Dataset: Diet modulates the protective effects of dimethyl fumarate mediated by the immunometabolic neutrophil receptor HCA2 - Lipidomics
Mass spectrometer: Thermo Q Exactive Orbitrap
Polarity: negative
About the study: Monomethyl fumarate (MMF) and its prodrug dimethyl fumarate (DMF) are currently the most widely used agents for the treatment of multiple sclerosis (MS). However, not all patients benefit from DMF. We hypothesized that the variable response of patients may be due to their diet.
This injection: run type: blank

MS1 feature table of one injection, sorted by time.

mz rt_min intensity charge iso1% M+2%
1336.759 19.84 1.5e4 - - -
833.863 19.84 1.5e4 - - -
1070.798 19.84 9.7e3 - - -
1034.806 19.86 1.8e4 - - -
956.789 19.86 1.2e4 - - -
937.074 19.86 9.5e3 - - -
786.819 19.88 1.2e4 - - -
883.817 19.88 9.6e3 - - -
1102.793 19.91 1.4e4 - - -
792.788 19.91 1.1e4 - - -
838.839 19.93 1.7e4 - - -
475.887 19.93 1.2e4 - - -
798.552 19.93 1.1e4 - - -
701.446 19.93 1.1e4 - - -
606.897 19.95 1.4e4 - - -
1206.771 19.95 1.1e4 - - -
767.869 19.95 1.1e4 - - -
1228.817 19.95 1.1e4 - - -
976.848 19.95 1.0e4 - - -
1195.764 19.95 1.0e4 - - -
1098.865 19.97 2.4e4 - - -
1138.930 19.97 2.3e4 - - -
668.366 19.97 2.1e4 - - -
1241.024 19.97 2.0e4 - - -
734.458 19.97 1.4e4 - - -
667.372 19.97 1.4e4 - - -
1055.790 19.97 1.3e4 - - -
761.494 19.97 9.9e3 - - -
1285.761 19.99 1.8e4 - - -
964.825 19.99 1.6e4 - - -
1071.776 19.99 1.3e4 - - -
697.888 19.99 1.1e4 - - -
611.862 19.99 1.1e4 - - -
529.147 19.99 9.3e3 - - -
1336.759 20.01 1.6e4 - - -
1028.786 20.01 1.1e4 - - -
1157.929 20.04 2.5e4 - - -
1305.113 20.04 1.7e4 - - -
1042.806 20.04 1.2e4 - - -
1644.488 20.04 1.2e4 - - -
971.832 20.04 1.2e4 - - -
1269.057 20.04 1.1e4 - - -
704.898 20.06 1.2e4 - - -
760.492 20.08 2.4e4 - - -
740.850 20.08 2.1e4 - - -
998.823 20.08 1.7e4 - - -
1616.458 20.08 1.5e4 - - -
1185.962 20.08 1.3e4 - - -
649.368 20.08 1.3e4 - - -
728.509 20.08 1.2e4 - - -
659.398 20.08 1.2e4 - - -
738.820 20.08 1.1e4 - - -
867.857 20.08 1.1e4 - - -
731.883 20.11 2.2e4 - - -
1085.791 20.11 1.8e4 - - -
974.814 20.11 1.5e4 - - -
1672.520 20.11 1.4e4 - - -
796.743 20.11 1.4e4 - - -
940.824 20.11 1.3e4 - - -
503.882 20.11 1.2e4 - - -
624.426 20.11 1.1e4 - - -
647.561 20.11 1.1e4 - - -
294.179 20.11 9.2e3 - - -
1223.025 20.13 1.9e4 - - -
647.130 20.13 1.1e4 - - -
769.898 20.13 1.1e4 - - -
1173.768 20.13 9.6e3 - - -
1002.811 20.15 1.7e4 - - -
580.577 20.15 1.2e4 - - -
297.244 20.15 9.2e3 - - -
1133.800 20.17 1.4e4 - - -
718.831 20.17 1.1e4 - - -
908.862 20.20 1.5e4 - - -
876.829 20.20 1.5e4 - - -
770.851 20.20 1.3e4 - - -
579.573 20.22 2.5e4 - - -
786.820 20.22 1.5e4 - - -
776.868 20.22 1.4e4 - - -
944.816 20.22 1.3e4 - - -
611.863 20.22 1.2e4 - - -
1221.767 20.22 1.2e4 - - -
889.487 20.22 1.2e4 - - -
808.840 20.24 2.3e4 - - -
820.811 20.24 1.3e4 - - -
990.783 20.24 1.2e4 - - -
949.816 20.24 1.2e4 - - -
589.880 20.24 9.1e3 - - -
558.888 20.26 2.3e4 - - -
756.834 20.26 2.1e4 - - -
697.888 20.26 1.7e4 - - -
679.851 20.26 1.7e4 - - -
1124.768 20.26 1.5e4 - - -
1005.060 20.26 1.4e4 - - -
855.837 20.26 1.1e4 - - -
898.831 20.28 2.7e4 - - -
1336.760 20.28 2.3e4 - - -
1217.776 20.28 2.0e4 - - -
980.831 20.28 1.5e4 - - -
745.851 20.28 1.4e4 - - -
1126.772 20.28 9.6e3 - - -
626.878 20.31 2.5e4 - - -
644.903 20.31 2.5e4 - - -
719.860 20.31 1.6e4 - - -
844.857 20.31 1.6e4 - - -
987.803 20.31 1.5e4 - - -
1070.797 20.31 1.4e4 - - -
1008.810 20.31 1.3e4 - - -
1194.995 20.33 2.8e4 - - -
1166.961 20.33 2.5e4 - - -
787.848 20.33 2.0e4 - - -
467.447 20.33 1.9e4 - - -
1268.056 20.33 1.7e4 - - -
732.873 20.33 1.5e4 - - -
753.854 20.33 1.5e4 - - -
700.443 20.33 1.4e4 - - -
728.509 20.33 1.3e4 - - -
897.831 20.33 1.3e4 - - -
767.868 20.36 1.7e4 - - -
835.857 20.36 1.6e4 - - -
536.885 20.36 1.3e4 - - -
963.024 20.36 1.3e4 - - -
720.830 20.36 9.1e3 - - -
813.840 20.38 1.4e4 - - -
729.864 20.38 1.2e4 - - -
511.885 20.38 1.0e4 - - -
691.073 20.40 1.6e4 - - -
397.227 20.40 1.5e4 - - -
788.523 20.40 1.1e4 - - -
769.899 20.40 9.0e3 - - -
747.840 20.42 1.6e4 - - -
974.056 20.42 1.2e4 - - -
991.046 20.42 1.1e4 - - -
978.764 20.44 1.6e4 - - -
685.866 20.44 1.3e4 - - -
821.843 20.44 1.1e4 - - -
1185.962 20.48 2.0e4 - - -
1160.831 20.48 1.8e4 - - -
734.459 20.48 1.5e4 - - -
704.898 20.48 1.4e4 - - -
692.876 20.48 1.3e4 - - -
597.135 20.48 1.2e4 - - -
407.188 20.48 1.2e4 - - -
864.920 20.48 1.1e4 - - -
894.845 20.50 2.2e4 - - -
912.843 20.50 1.8e4 - - -
1102.793 20.50 1.7e4 - - -
1032.813 20.50 1.5e4 - - -
665.845 20.50 1.5e4 - - -
1134.799 20.50 1.4e4 - - -
583.120 20.50 1.2e4 - - -
733.833 20.52 1.4e4 - - -
976.848 20.52 1.4e4 - - -
786.818 20.52 1.1e4 - - -
688.847 20.55 1.7e4 - - -
787.847 20.55 1.6e4 - - -
933.828 20.55 1.4e4 - - -
906.826 20.57 1.8e4 - - -
888.799 20.57 1.3e4 - - -
578.953 20.57 1.3e4 - - -
776.867 20.57 1.2e4 - - -
956.788 20.57 1.1e4 - - -
1006.786 20.57 1.0e4 - - -
796.931 20.57 9.8e3 - - -
607.605 20.59 2.4e4 1 54 -
1150.800 20.59 1.6e4 - - -
808.882 20.59 1.3e4 - - -
453.432 20.59 1.3e4 - - -
949.817 20.59 1.3e4 - - -
1333.146 20.59 1.2e4 - - -
297.244 20.59 9.4e3 - - -
562.899 20.61 2.8e4 - - -
760.863 20.61 1.7e4 - - -
801.099 20.61 1.2e4 - - -
832.852 20.61 1.1e4 - - -
1055.056 20.61 1.1e4 - - -
799.870 20.63 2.0e4 - - -
1044.754 20.63 1.8e4 - - -
971.831 20.63 1.5e4 - - -
1028.786 20.63 1.5e4 - - -
1120.812 20.63 1.4e4 - - -
1020.794 20.63 1.2e4 - - -
883.102 20.63 9.2e3 - - -
935.843 20.63 9.2e3 - - -
733.370 20.66 1.4e4 - - -
901.852 20.66 1.3e4 - - -
867.855 20.66 1.1e4 - - -
630.910 20.66 9.8e3 - - -
833.864 20.68 1.7e4 - - -
1008.807 20.68 1.3e4 - - -
1001.813 20.68 1.3e4 - - -
1228.816 20.68 1.1e4 - - -
715.460 20.70 2.8e4 - - -
706.427 20.70 2.7e4 - - -
1185.962 20.70 1.9e4 - - -
1137.788 20.70 1.3e4 - - -
1066.807 20.70 1.2e4 - - -
672.861 20.72 2.1e4 - - -
1365.977 20.72 1.5e4 - - -
1017.806 20.72 1.2e4 - - -
647.130 20.72 1.1e4 - - -
761.495 20.72 1.0e4 - - -
1000.895 20.72 9.9e3 - - -
417.211 20.72 9.7e3 - - -
998.823 20.74 1.7e4 - - -
611.863 20.74 1.5e4 - - -
439.416 20.74 1.2e4 - - -
769.899 20.74 1.1e4 - - -
620.858 20.76 1.9e4 - - -
1350.776 20.76 1.8e4 - - -
494.912 20.76 1.7e4 - - -
896.837 20.76 1.5e4 - - -
1042.803 20.76 1.3e4 - - -
930.836 20.78 2.0e4 - - -
1038.814 20.78 1.9e4 - - -
838.837 20.78 1.8e4 - - -
974.057 20.78 1.1e4 - - -
919.812 20.81 1.9e4 - - -
962.832 20.81 1.8e4 - - -
969.842 20.81 1.8e4 - - -
1044.836 20.81 1.7e4 - - -
1404.750 20.81 1.4e4 - - -
1106.799 20.84 1.7e4 - - -
728.474 20.84 1.7e4 - - -
1251.055 20.86 2.3e4 - - -
829.841 20.86 1.3e4 - - -
699.880 20.86 1.2e4 - - -
761.856 20.86 1.2e4 - - -
441.253 20.86 1.1e4 - - -
574.920 20.86 9.8e3 - - -
972.863 20.89 2.1e4 1 72 -
1052.829 20.89 1.8e4 - - -
704.898 20.89 1.5e4 - - -
883.101 20.89 1.3e4 - - -
844.856 20.89 1.1e4 - - -
582.857 20.89 1.0e4 - - -
1223.026 20.91 2.3e4 - - -
1139.762 20.91 1.4e4 - - -
1672.524 20.91 1.3e4 - - -
770.851 20.91 1.2e4 - - -
1326.734 20.93 1.7e4 - - -
906.825 20.93 1.6e4 - - -
683.658 20.93 1.3e4 - - -
732.872 20.93 1.1e4 - - -
962.832 20.95 1.8e4 - - -
767.868 20.95 1.5e4 - - -
1079.830 20.95 1.5e4 - - -
740.894 20.95 1.4e4 - - -
933.829 20.95 1.2e4 - - -
821.843 20.95 1.1e4 - - -
687.429 20.98 1.6e4 - - -
974.813 20.98 1.6e4 - - -
1218.785 20.98 1.4e4 - - -
1340.748 20.98 1.3e4 - - -
1058.772 20.98 1.3e4 - - -
511.885 20.98 1.2e4 - - -
649.369 20.98 1.2e4 - - -
1270.055 21.00 1.9e4 - - -
1351.148 21.00 1.4e4 - - -
816.554 21.00 1.4e4 - - -
1756.614 21.00 1.3e4 - - -
958.838 21.00 1.3e4 - - -
808.777 21.02 1.4e4 - - -
733.111 21.02 1.2e4 - - -
689.608 21.02 1.1e4 - - -
980.829 21.04 1.4e4 - - -
1106.799 21.04 1.4e4 - - -
1224.027 21.04 1.1e4 - - -
1098.867 21.06 1.5e4 - - -
756.505 21.06 1.4e4 - - -
1046.752 21.06 1.4e4 - - -
1129.900 21.06 1.2e4 - - -
582.881 21.06 1.2e4 - - -
965.820 21.06 1.2e4 - - -
756.541 21.06 1.0e4 - - -
527.467 21.06 9.0e3 - - -
1192.757 21.08 1.6e4 - - -
1157.928 21.08 1.5e4 - - -
1138.930 21.08 1.3e4 - - -
635.636 21.11 2.8e4 1 48 -
822.502 21.11 2.1e4 - - -
417.211 21.11 1.2e4 - - -
952.805 21.11 1.2e4 - - -
583.120 21.11 1.0e4 - - -
550.875 21.11 9.9e3 - - -
724.429 21.13 2.1e4 - - -
1325.116 21.13 1.6e4 - - -
752.460 21.13 1.6e4 - - -
771.523 21.13 1.6e4 - - -
789.526 21.13 1.2e4 - - -
733.833 21.13 1.2e4 - - -
1112.741 21.13 1.1e4 - - -
1269.056 21.15 2.6e4 - - -
743.492 21.15 2.0e4 - - -
1361.178 21.15 1.4e4 - - -
679.851 21.15 1.2e4 - - -
1213.994 21.18 1.8e4 - - -
704.899 21.18 1.4e4 - - -
722.431 21.21 2.7e4 1 45 -
750.463 21.21 1.7e4 - - -
733.111 21.21 1.6e4 - - -
1217.779 21.21 1.5e4 - - -
483.929 21.21 1.2e4 - - -
379.157 21.23 2.5e4 - - -
1098.804 21.23 1.6e4 - - -
1070.796 21.23 1.6e4 - - -
944.818 21.23 1.6e4 - - -
606.898 21.23 1.6e4 - - -
1028.787 21.23 1.5e4 - - -
796.931 21.23 1.5e4 - - -
1042.801 21.23 1.5e4 - - -
456.910 21.23 1.3e4 - - -
801.821 21.23 1.2e4 - - -
1102.790 21.23 1.2e4 - - -
515.132 21.23 9.3e3 - - -
497.168 21.25 2.3e4 - - -
576.915 21.25 1.1e4 - - -
829.845 21.25 1.1e4 - - -
883.819 21.25 1.1e4 - - -
1034.805 21.27 1.6e4 - - -
495.479 21.27 1.4e4 - - -
760.864 21.27 1.4e4 - - -
991.048 21.30 1.3e4 - - -
1005.826 21.30 1.3e4 - - -
1380.182 21.30 1.1e4 - - -
838.838 21.32 1.4e4 - - -
731.655 21.32 1.3e4 - - -
685.866 21.32 1.2e4 - - -
609.875 21.32 9.0e3 - - -
1138.785 21.34 1.3e4 - - -
816.829 21.34 1.3e4 - - -
1307.117 21.34 1.3e4 - - -
762.777 21.36 1.5e4 - - -
1109.028 21.36 1.5e4 - - -
650.845 21.36 1.3e4 - - -
865.841 21.36 1.3e4 - - -
1073.049 21.36 1.1e4 - - -
439.416 21.36 1.0e4 - - -
706.718 21.39 1.6e4 - - -
1030.817 21.39 1.5e4 - - -
527.467 21.39 1.5e4 - - -
856.804 21.39 1.4e4 - - -
720.830 21.39 1.3e4 - - -
854.067 21.39 1.1e4 - - -
854.807 21.41 2.3e4 - - -
1017.803 21.41 2.2e4 - - -
678.686 21.41 1.7e4 - - -
1326.733 21.41 1.3e4 - - -
951.089 21.41 1.1e4 - - -
555.499 21.41 1.0e4 - - -
1218.785 21.43 1.4e4 - - -
677.863 21.43 1.4e4 - - -
728.944 21.43 1.3e4 - - -
337.206 21.43 1.3e4 - - -
1123.042 21.43 1.2e4 - - -
883.103 21.43 1.1e4 - - -
1147.820 21.43 1.1e4 - - -
361.152 21.43 9.1e3 - - -
801.098 21.45 1.4e4 - - -
719.730 21.45 1.3e4 - - -
935.843 21.45 1.2e4 - - -
682.902 21.45 1.1e4 - - -
692.876 21.45 1.1e4 - - -
869.849 21.45 9.4e3 - - -
990.784 21.47 2.0e4 - - -
881.828 21.47 1.7e4 - - -
1085.790 21.47 1.6e4 - - -
1139.761 21.47 1.4e4 - - -
1286.775 21.47 1.3e4 - - -
582.857 21.47 1.1e4 - - -
719.095 21.47 1.1e4 - - -
1126.759 21.49 1.7e4 - - -
933.828 21.49 1.6e4 - - -
407.188 21.49 1.4e4 - - -
697.888 21.49 1.4e4 - - -
771.523 21.49 1.3e4 - - -
583.120 21.49 1.2e4 - - -
769.898 21.49 1.1e4 - - -
808.882 21.49 1.1e4 - - -
519.150 21.51 2.3e4 - - -
962.832 21.51 1.6e4 - - -
952.804 21.51 1.0e4 - - -
1019.077 21.51 9.0e3 - - -
663.668 21.54 2.3e4 - - -
799.870 21.54 1.6e4 - - -
1160.831 21.54 1.5e4 - - -
971.834 21.54 1.4e4 - - -
896.839 21.54 1.4e4 - - -
1079.834 21.54 1.4e4 - - -
752.461 21.54 9.9e3 - - -
1325.118 21.56 2.3e4 - - -
974.814 21.56 2.1e4 - - -
1390.209 21.56 2.0e4 - - -
821.843 21.56 1.6e4 - - -
1137.790 21.56 1.5e4 1 89 -
672.907 21.56 1.4e4 - - -
401.926 21.56 1.4e4 - - -
680.855 21.56 1.4e4 - - -
1163.804 21.56 1.4e4 - - -
417.211 21.56 1.2e4 - - -
297.244 21.56 1.1e4 - - -
